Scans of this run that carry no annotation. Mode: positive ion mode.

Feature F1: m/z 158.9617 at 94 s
# mass/charge,intensity
97.9666,24
103.0552,23
115.0514,42
116.0489,19
117.0558,23
130.0645,100
140.0821,18
142.0644,16
143.0725,42
144.0802,50

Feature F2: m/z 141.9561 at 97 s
# mass/charge,intensity
96.0675,18
97.9661,30
100.9321,33
102.0428,21
115.0515,100
116.0524,37
117.0675,82
120.0412,51
127.0521,37
128.0518,44

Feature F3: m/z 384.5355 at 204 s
# mass/charge,intensity
101.0689,36
110.0699,100
155.0913,20
183.1489,12
217.1171,13
235.1175,15
259.1351,24
266.1254,27
315.1518,16
363.1756,23

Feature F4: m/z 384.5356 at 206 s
# mass/charge,intensity
101.0697,26
110.0702,24
217.1181,49
259.1352,26
296.1601,27
315.1533,53
363.1775,74
363.6775,24
378.8680,100
379.2010,38

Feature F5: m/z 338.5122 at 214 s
# mass/charge,intensity
110.0698,52
129.1015,27
130.0842,13
147.1113,31
217.1328,15
226.1274,24
240.1255,17
244.1657,100
274.1544,17
312.1535,15

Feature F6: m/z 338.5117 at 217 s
# mass/charge,intensity
110.0697,46
129.1010,24
147.1118,23
217.1324,16
226.1276,30
240.1262,31
244.1653,100
245.1673,14
274.1522,15
312.1521,15

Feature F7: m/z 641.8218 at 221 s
# mass/charge,intensity
110.0691,13
217.1176,48
235.1199,13
269.1068,30
314.1710,100
315.1725,12
363.1766,15
380.1723,31
397.1639,16
641.8242,44

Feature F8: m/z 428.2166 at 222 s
# mass/charge,intensity
217.1181,32
269.1063,11
314.1709,22
328.6899,11
356.1810,12
380.1719,54
380.6726,21
422.2134,100
422.8820,30
423.2161,10

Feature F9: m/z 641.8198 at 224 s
# mass/charge,intensity
217.1176,25
269.1084,10
314.1713,100
315.1766,14
380.1685,9
380.6685,10
397.1626,11
485.2421,18
573.3140,11
641.8222,86

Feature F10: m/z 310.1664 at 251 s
# mass/charge,intensity
104.0512,84
120.0793,14
129.1010,20
130.0846,11
147.1116,29
217.1328,29
244.1656,100
245.1302,10
245.1475,11
245.1674,11

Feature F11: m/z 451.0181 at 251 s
# mass/charge,intensity
129.1003,20
157.1329,18
185.1647,26
211.1443,35
213.1217,100
240.1383,33
447.2635,38
448.2467,20
449.2502,21
451.0171,95

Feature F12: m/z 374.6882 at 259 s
# mass/charge,intensity
104.0509,11
147.1117,17
167.0814,75
185.0920,35
217.1334,24
226.1546,10
233.0955,30
244.1652,100
245.1481,13
245.1682,12

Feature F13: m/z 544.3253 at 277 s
# mass/charge,intensity
99.0899,33
181.1460,10
212.1760,10
367.2693,31
409.2915,100
410.2950,25
466.3497,49
467.3528,15
500.3379,15
544.3265,96

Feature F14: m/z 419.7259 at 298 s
# mass/charge,intensity
155.0804,16
183.1490,12
213.0865,11
217.1333,13
230.1132,100
231.1163,11
245.1284,11
252.1340,10
337.2232,29
365.2178,24

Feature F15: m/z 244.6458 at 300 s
# mass/charge,intensity
103.0526,47
105.0681,48
106.0714,31
120.0796,67
129.1007,53
145.0742,45
170.0717,34
172.0873,100
198.0654,90
243.0874,67

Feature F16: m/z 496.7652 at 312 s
# mass/charge,intensity
116.0686,45
183.1485,38
211.1437,41
215.1403,26
217.1358,53
245.1293,34
437.7357,100
438.2380,57
494.2782,96
494.7798,40

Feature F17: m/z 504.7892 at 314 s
# mass/charge,intensity
116.0689,4
133.0599,3
213.0869,8
226.1180,4
230.1132,100
231.1166,9
329.1809,3
339.2029,3
468.2457,7
504.7902,3

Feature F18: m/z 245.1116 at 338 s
# mass/charge,intensity
95.0848,17
98.0577,36
105.0680,100
106.0707,56
120.0796,39
121.0992,14
129.1000,23
130.0643,23
151.0865,41
154.0719,67

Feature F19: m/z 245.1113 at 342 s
# mass/charge,intensity
103.0525,26
105.0681,100
106.0721,44
120.0794,96
134.0959,29
154.0687,33
159.0905,29
201.1382,24
204.0885,47
205.0986,33

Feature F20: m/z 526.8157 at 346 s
# mass/charge,intensity
116.0692,34
215.1392,17
229.1544,83
263.1385,17
441.7640,33
442.2653,20
474.7453,21
524.2780,28
524.7759,22
526.8157,100

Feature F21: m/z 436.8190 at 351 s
# mass/charge,intensity
116.0687,9
128.1056,20
154.0854,14
156.1005,11
166.0860,20
173.1280,9
269.1859,43
270.1887,9
279.1697,100
280.1728,17

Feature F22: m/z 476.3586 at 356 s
# mass/charge,intensity
116.0691,5
136.0737,4
139.0852,64
140.0887,7
226.1183,2
237.1594,100
238.1623,16
456.2446,5
474.2601,3
474.3430,5

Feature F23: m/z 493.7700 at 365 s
# mass/charge,intensity
116.0690,100
136.0741,14
183.1488,8
235.1436,19
245.1288,9
263.1381,13
337.2227,14
365.2179,17
399.2012,9
409.2918,8

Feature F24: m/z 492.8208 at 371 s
# mass/charge,intensity
116.0690,100
260.1830,15
316.2243,33
316.7255,12
330.2209,35
330.7227,16
378.7479,10
435.2896,28
435.7906,13
492.8214,83

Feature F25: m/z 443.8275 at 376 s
# mass/charge,intensity
114.0897,35
134.0952,63
142.0853,68
185.1646,28
213.1592,80
312.2276,51
326.2432,100
350.2441,24
374.2432,62
443.8272,35

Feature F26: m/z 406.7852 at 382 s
# mass/charge,intensity
114.0898,68
116.0692,5
134.0954,9
142.0855,100
143.0882,7
227.1751,26
303.1693,5
326.2437,4
340.2610,4
388.2586,8

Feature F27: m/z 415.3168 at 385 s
# mass/charge,intensity
100.1102,42
114.0898,49
134.0953,18
142.0851,100
202.1911,17
234.1834,18
255.1703,13
314.7252,22
371.2673,24
371.7691,11

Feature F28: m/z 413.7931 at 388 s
# mass/charge,intensity
100.1103,40
114.0899,45
134.0951,24
142.0851,100
202.1910,19
234.1827,16
314.7252,19
354.2748,13
371.2677,27
371.7697,14

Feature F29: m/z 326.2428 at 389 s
# mass/charge,intensity
100.0734,41
105.0690,40
150.0552,32
167.0600,35
167.1166,38
170.1535,60
181.0965,100
185.1649,35
191.0736,32
220.1468,47

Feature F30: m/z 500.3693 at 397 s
# mass/charge,intensity
134.0950,53
202.1910,42
213.1595,35
269.7017,38
399.7780,100
400.2793,45
425.3119,47
456.3199,79
456.8214,42
500.3700,30

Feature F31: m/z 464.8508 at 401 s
# mass/charge,intensity
134.0951,35
142.0850,61
202.1909,53
227.1752,74
283.7174,94
340.2589,75
364.2596,100
364.7618,39
420.8014,98
421.3031,42

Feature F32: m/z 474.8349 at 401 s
# mass/charge,intensity
114.0898,18
134.0951,77
142.0853,48
202.1913,32
291.7150,24
326.2437,35
372.2569,19
374.2436,100
430.7851,43
431.2866,21

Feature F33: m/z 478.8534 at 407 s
# mass/charge,intensity
114.0899,41
134.0948,71
142.0851,100
202.1910,50
300.7092,68
326.2425,41
374.2437,83
381.2518,52
437.7937,50
476.3602,49

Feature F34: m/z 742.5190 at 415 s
# mass/charge,intensity
168.1018,36
244.1327,8
267.1699,13
281.1858,19
380.2541,100
381.2573,23
541.3389,24
542.3412,8
654.4217,9
742.5225,14

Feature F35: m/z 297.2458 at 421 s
# mass/charge,intensity
95.0834,54
103.0534,28
105.0681,25
109.0992,26
125.0331,83
129.0983,31
137.0708,26
153.0645,100
181.0613,42
220.0894,33

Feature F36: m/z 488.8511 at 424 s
# mass/charge,intensity
134.0954,18
202.1907,26
251.1758,42
307.7173,77
308.2191,30
388.2593,100
388.7610,34
389.2621,17
444.8015,62
445.3021,28

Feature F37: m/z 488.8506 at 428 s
# mass/charge,intensity
114.0897,34
134.0952,48
142.0851,100
202.1910,34
251.1752,26
307.7172,60
388.2594,87
388.7607,30
444.8014,61
445.3029,30

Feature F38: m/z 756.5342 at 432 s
# mass/charge,intensity
140.1057,12
168.1017,49
169.1051,5
230.1131,12
281.1855,100
282.1890,16
394.2694,69
395.2725,15
555.3531,11
756.5363,7

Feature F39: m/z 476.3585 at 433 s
# mass/charge,intensity
114.0896,16
134.0951,37
142.0849,44
162.0907,100
163.0947,17
190.0859,99
275.1754,18
303.1711,14
326.2429,13
388.2582,19

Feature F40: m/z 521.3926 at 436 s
# mass/charge,intensity
114.0898,31
142.0850,100
202.1915,20
227.1750,28
283.7174,14
340.2595,67
420.8014,36
421.3031,17
453.3436,19
477.3449,19

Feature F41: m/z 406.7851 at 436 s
# mass/charge,intensity
114.0901,36
134.0951,100
142.0846,67
171.1493,22
213.1594,21
220.1680,24
326.2437,87
350.2438,49
350.7450,20
406.7849,24

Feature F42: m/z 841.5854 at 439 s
# mass/charge,intensity
142.0855,16
168.1014,63
244.1329,18
281.1861,100
380.2554,76
381.2571,17
493.3390,40
640.4026,16
753.4913,16
841.5889,32

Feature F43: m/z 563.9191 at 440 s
# mass/charge,intensity
142.0853,14
202.1915,10
213.1593,19
326.2433,100
327.2465,17
382.7858,18
439.3275,30
440.3308,9
463.3286,19
463.8291,10

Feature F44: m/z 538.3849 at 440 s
# mass/charge,intensity
134.0951,70
142.0853,97
202.1909,54
300.7101,40
357.2522,77
357.7537,38
374.2436,100
437.7939,88
438.2954,52
494.3350,50

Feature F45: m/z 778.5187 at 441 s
# mass/charge,intensity
134.0951,16
142.0850,8
196.1329,12
233.1643,15
261.1596,19
374.2434,100
375.2464,19
487.3271,59
488.3306,16
648.4122,7

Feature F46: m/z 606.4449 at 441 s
# mass/charge,intensity
142.0850,21
202.1920,20
213.1592,45
312.2279,30
326.2440,100
327.2467,19
425.3120,58
505.8540,36
506.3569,20
524.3820,31

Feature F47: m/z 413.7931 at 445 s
# mass/charge,intensity
134.0951,58
142.0851,63
213.1590,32
220.1675,71
269.7014,28
276.7097,100
277.2114,31
326.2434,98
357.2516,60
357.7536,29

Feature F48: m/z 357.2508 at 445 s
# mass/charge,intensity
134.0953,44
142.0859,15
150.1282,23
196.1331,23
213.1590,17
220.1681,85
276.7101,60
277.2107,21
326.2433,100
327.2470,18

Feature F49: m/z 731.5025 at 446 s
# mass/charge,intensity
142.0855,3
185.1645,7
196.1332,10
213.1593,17
214.1627,2
326.2434,100
327.2469,19
439.3276,66
440.3305,18
600.4134,4

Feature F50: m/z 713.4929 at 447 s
# mass/charge,intensity
142.0846,11
196.1329,22
213.1595,17
244.1328,31
326.2432,100
327.2468,17
439.3278,36
440.3301,9
552.4114,11
713.4952,30

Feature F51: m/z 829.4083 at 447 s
# mass/charge,intensity
114.0895,11
142.0849,27
213.1593,23
326.2432,100
327.2471,19
425.3121,18
439.3272,15
538.3962,42
539.3993,12
552.4104,10

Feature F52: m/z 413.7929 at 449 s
# mass/charge,intensity
114.0899,27
134.0952,39
142.0852,65
220.1673,58
276.7094,100
277.2113,27
326.2434,56
357.2519,63
357.7531,26
413.7939,29

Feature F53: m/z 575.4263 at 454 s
# mass/charge,intensity
114.0899,74
142.0851,100
143.0885,9
185.1654,9
213.1594,66
214.1633,10
255.1688,8
326.2430,20
340.2591,7
374.2430,18

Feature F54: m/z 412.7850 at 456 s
# mass/charge,intensity
114.0898,54
134.0954,28
142.0853,100
183.1126,36
213.1598,40
225.1221,99
276.7091,27
326.2419,26
340.2596,20
410.8461,43

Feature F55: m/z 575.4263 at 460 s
# mass/charge,intensity
114.0896,56
134.0956,6
142.0849,100
143.0886,8
213.1595,73
214.1621,10
326.2434,19
340.2595,10
374.2434,23
375.2447,7

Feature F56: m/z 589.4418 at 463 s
# mass/charge,intensity
114.0897,58
134.0949,6
142.0851,100
143.0885,7
190.0858,4
227.1750,13
244.1318,4
303.1698,9
326.2436,6
388.2590,13

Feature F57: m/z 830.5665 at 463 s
# mass/charge,intensity
196.1329,23
213.1597,35
312.2276,40
326.2434,100
327.2472,22
425.3119,100
426.3153,24
439.3278,67
538.3961,72
539.4007,21

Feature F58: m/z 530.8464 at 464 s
# mass/charge,intensity
114.0900,14
133.0841,10
142.0849,25
213.1597,10
244.1295,100
245.1339,10
326.2453,13
352.1870,11
367.2727,11
409.2918,39

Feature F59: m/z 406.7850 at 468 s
# mass/charge,intensity
134.0956,15
142.0853,10
199.1620,12
213.1597,35
220.1680,14
269.7018,31
326.2437,100
326.7451,18
327.2456,12
406.7875,13

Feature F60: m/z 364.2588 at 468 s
# mass/charge,intensity
114.0894,58
134.0942,47
141.1117,61
142.0837,100
196.1335,38
227.1763,43
244.1330,42
283.7164,60
284.2204,44
340.2618,53

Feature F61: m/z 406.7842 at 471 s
# mass/charge,intensity
114.0897,12
134.0947,19
142.0856,17
213.1595,26
220.1666,13
269.7020,33
276.7085,11
326.2441,100
326.7453,22
406.7848,15

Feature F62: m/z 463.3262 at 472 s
# mass/charge,intensity
114.0895,35
134.0949,46
142.0848,84
147.1120,30
213.1593,28
312.2275,31
326.2436,97
399.7779,27
460.3375,100
461.3411,43

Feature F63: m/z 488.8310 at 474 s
# mass/charge,intensity
140.1059,40
142.0856,20
168.1019,100
213.1593,31
281.1859,85
282.1885,26
317.0389,40
326.2434,87
327.2460,29
487.3279,22

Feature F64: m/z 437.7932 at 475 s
# mass/charge,intensity
114.0896,73
134.0948,58
142.0850,100
168.1012,67
281.1855,52
291.1683,35
374.2450,44
381.2520,44
433.3541,35
434.2260,82

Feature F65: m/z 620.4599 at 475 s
# mass/charge,intensity
142.0852,36
202.1914,8
213.1597,14
326.2436,100
327.2468,17
340.2586,14
439.3273,33
519.8699,10
552.4106,15
620.4621,7

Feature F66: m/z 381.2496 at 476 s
# mass/charge,intensity
134.0954,77
135.0958,29
139.0852,29
142.0851,30
188.1430,39
244.1302,29
244.1666,100
300.7108,71
301.2124,36
374.2434,75

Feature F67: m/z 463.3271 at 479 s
# mass/charge,intensity
114.0898,37
134.0953,73
142.0849,84
213.1593,52
276.7100,38
319.2351,25
326.2434,100
399.7784,35
406.7853,29
463.3285,49

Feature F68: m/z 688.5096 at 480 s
# mass/charge,intensity
102.0659,6
133.0848,9
142.0849,15
185.1643,10
213.1592,19
244.1324,9
326.2434,100
327.2468,17
487.3283,20
600.4128,7

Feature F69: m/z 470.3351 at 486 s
# mass/charge,intensity
114.0898,36
142.0853,100
213.1595,32
227.1747,18
276.7092,28
326.2436,78
333.2514,39
340.2594,23
413.7941,27
470.3349,29

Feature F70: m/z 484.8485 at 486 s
# mass/charge,intensity
114.0897,25
140.1057,36
142.0850,72
168.1018,100
213.1597,20
227.1749,14
281.1858,98
282.1894,16
326.2435,29
380.2543,23

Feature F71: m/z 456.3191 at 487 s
# mass/charge,intensity
134.0957,27
142.0856,46
148.1120,40
168.1019,29
251.1749,50
307.7175,100
308.2193,46
326.2437,35
388.2602,100
388.7621,43

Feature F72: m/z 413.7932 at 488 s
# mass/charge,intensity
114.0901,56
119.0843,100
134.0949,43
142.0851,77
220.1671,46
275.7018,29
276.7097,65
326.2442,59
333.2516,84
333.7548,31

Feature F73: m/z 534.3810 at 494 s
# mass/charge,intensity
142.0850,33
168.1019,64
213.1593,27
267.1699,23
281.1861,24
326.2433,94
327.2462,19
380.2541,100
381.2566,22
487.3277,22

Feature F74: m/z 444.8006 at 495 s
# mass/charge,intensity
114.0903,41
133.0839,23
134.0952,20
142.0847,100
168.1019,30
227.1752,21
295.2003,34
326.2458,19
388.2591,20
441.2946,41

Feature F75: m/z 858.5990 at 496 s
# mass/charge,intensity
114.0897,31
142.0850,100
227.1752,21
255.1703,26
340.2589,57
341.2626,12
453.3431,45
454.3465,13
566.4268,37
567.4302,14

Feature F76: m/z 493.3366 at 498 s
# mass/charge,intensity
114.0895,76
134.0955,23
140.1052,53
142.0854,96
168.1020,100
196.1330,23
255.1707,14
281.1877,18
380.2534,26
493.3391,19

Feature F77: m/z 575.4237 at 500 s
# mass/charge,intensity
102.0663,57
114.0894,51
133.0851,77
134.0948,29
142.0852,100
151.0853,81
177.1129,53
185.1640,39
213.1601,70
326.2432,88

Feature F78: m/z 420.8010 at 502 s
# mass/charge,intensity
142.0853,10
149.0228,9
340.2595,8
373.8057,11
374.3071,6
388.3193,28
388.8205,17
410.3317,100
410.8335,47
411.3360,18

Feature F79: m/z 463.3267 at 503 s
# mass/charge,intensity
134.0962,33
142.0849,56
154.0857,73
213.1595,52
269.7012,46
326.2442,90
382.7864,100
383.2865,41
425.3105,34
463.3258,47

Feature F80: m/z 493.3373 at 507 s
# mass/charge,intensity
114.0899,52
140.1059,58
142.0852,79
168.1018,100
196.1328,18
255.1700,24
281.1857,48
340.2592,21
380.2539,24
493.3384,23

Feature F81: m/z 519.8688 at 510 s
# mass/charge,intensity
114.0896,16
133.0845,22
142.0851,46
177.1124,12
213.1593,21
326.2439,100
327.2473,15
340.2592,12
439.3275,16
519.8717,17

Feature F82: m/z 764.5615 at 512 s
# mass/charge,intensity
133.0849,20
142.0851,20
213.1591,18
244.1287,8
326.2433,100
327.2473,24
409.2917,9
439.3276,44
440.3331,10
764.5624,20

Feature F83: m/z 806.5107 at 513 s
# mass/charge,intensity
133.0853,2
142.0852,4
168.1026,5
281.1855,10
282.1878,3
326.2445,2
374.2396,2
493.3400,3
494.3428,4
806.5147,100

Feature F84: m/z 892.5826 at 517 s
# mass/charge,intensity
134.0953,13
196.1332,15
261.1586,16
338.2065,17
374.2431,100
375.2460,26
451.2915,13
487.3273,47
488.3293,14
600.4113,29

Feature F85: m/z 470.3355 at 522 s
# mass/charge,intensity
134.0944,28
142.0854,100
213.1588,40
276.7097,26
326.2437,77
327.2466,30
333.2518,44
333.7504,26
389.7933,33
470.3340,46

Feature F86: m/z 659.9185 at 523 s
# mass/charge,intensity
102.0666,20
124.0794,34
131.0875,23
133.0846,100
168.1039,29
177.1122,46
239.1384,32
286.1756,20
338.2072,64
451.2914,30

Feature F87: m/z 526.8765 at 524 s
# mass/charge,intensity
102.0655,34
114.0896,48
124.0797,29
133.0844,75
134.0949,31
142.0845,44
177.1131,22
213.1599,22
326.2433,100
382.7845,30

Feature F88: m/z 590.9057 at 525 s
# mass/charge,intensity
102.0659,47
124.0791,32
131.0876,40
133.0845,100
140.1063,52
142.0857,64
168.1021,97
177.1123,57
281.1860,50
326.2435,43

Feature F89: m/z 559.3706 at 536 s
# mass/charge,intensity
102.0659,18
109.0734,19
124.0786,19
133.0847,50
142.0850,25
177.1119,25
213.1594,27
326.2431,100
327.2470,22
559.3718,31

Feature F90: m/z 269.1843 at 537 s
# mass/charge,intensity
95.0837,28
98.9743,27
107.0829,17
110.9728,23
135.0816,20
137.0700,17
152.0684,20
169.0448,19
234.2213,20
267.1956,100

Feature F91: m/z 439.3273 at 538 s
# mass/charge,intensity
114.0890,2
134.0961,1
142.0869,3
154.0854,12
168.1010,2
281.1862,2
303.1197,6
437.1935,100
437.3231,5
439.3272,2

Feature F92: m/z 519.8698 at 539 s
# mass/charge,intensity
102.0658,36
131.0874,30
133.0849,64
142.0850,71
177.1119,43
213.1592,28
326.2440,100
327.2473,28
375.7775,30
519.8702,25

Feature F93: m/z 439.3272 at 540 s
# mass/charge,intensity
114.0889,3
122.0578,3
140.1058,6
154.0856,46
155.0877,6
168.1016,5
283.1987,3
326.2425,4
437.1928,100
437.3200,11

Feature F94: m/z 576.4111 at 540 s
# mass/charge,intensity
109.0742,33
124.0794,37
131.0874,39
133.0848,100
142.0850,27
146.0927,24
147.1010,26
153.1000,30
177.1113,48
326.2437,48

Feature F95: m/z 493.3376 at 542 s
# mass/charge,intensity
102.0655,56
114.0894,77
133.0848,53
134.0929,29
140.1054,68
142.0857,100
168.1018,98
177.1119,37
380.2516,42
493.3379,32

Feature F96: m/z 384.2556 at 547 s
# mass/charge,intensity
140.1057,18
142.0849,12
151.0857,33
168.1025,30
179.0817,25
196.1085,18
292.7265,15
369.7942,11
378.3060,100
378.8055,55

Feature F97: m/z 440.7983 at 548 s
# mass/charge,intensity
114.0894,5
134.0947,3
140.1054,9
142.0851,12
168.1015,17
326.2413,4
380.2540,4
437.1931,100
438.1967,35
439.1977,5

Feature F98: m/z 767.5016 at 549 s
# mass/charge,intensity
133.0840,72
142.0857,31
168.1019,37
244.1326,28
281.1858,31
326.2440,35
380.2535,100
437.1940,89
493.3391,56
767.5091,29

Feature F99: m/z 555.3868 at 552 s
# mass/charge,intensity
109.0738,17
114.0898,29
133.0847,44
141.1128,86
142.0849,100
154.0850,64
269.1853,35
281.1867,21
340.2583,34
453.3430,29

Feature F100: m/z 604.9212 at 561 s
# mass/charge,intensity
114.0896,11
142.0849,38
154.0851,79
213.1593,14
269.1856,47
326.2433,100
327.2467,16
388.2590,9
439.3277,30
552.4112,18

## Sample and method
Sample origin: Xenorhabdus
Mass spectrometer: impact
Preparation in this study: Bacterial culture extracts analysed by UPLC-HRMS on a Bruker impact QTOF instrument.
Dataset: Xenorhabdus Photorhabdus GoetheUni
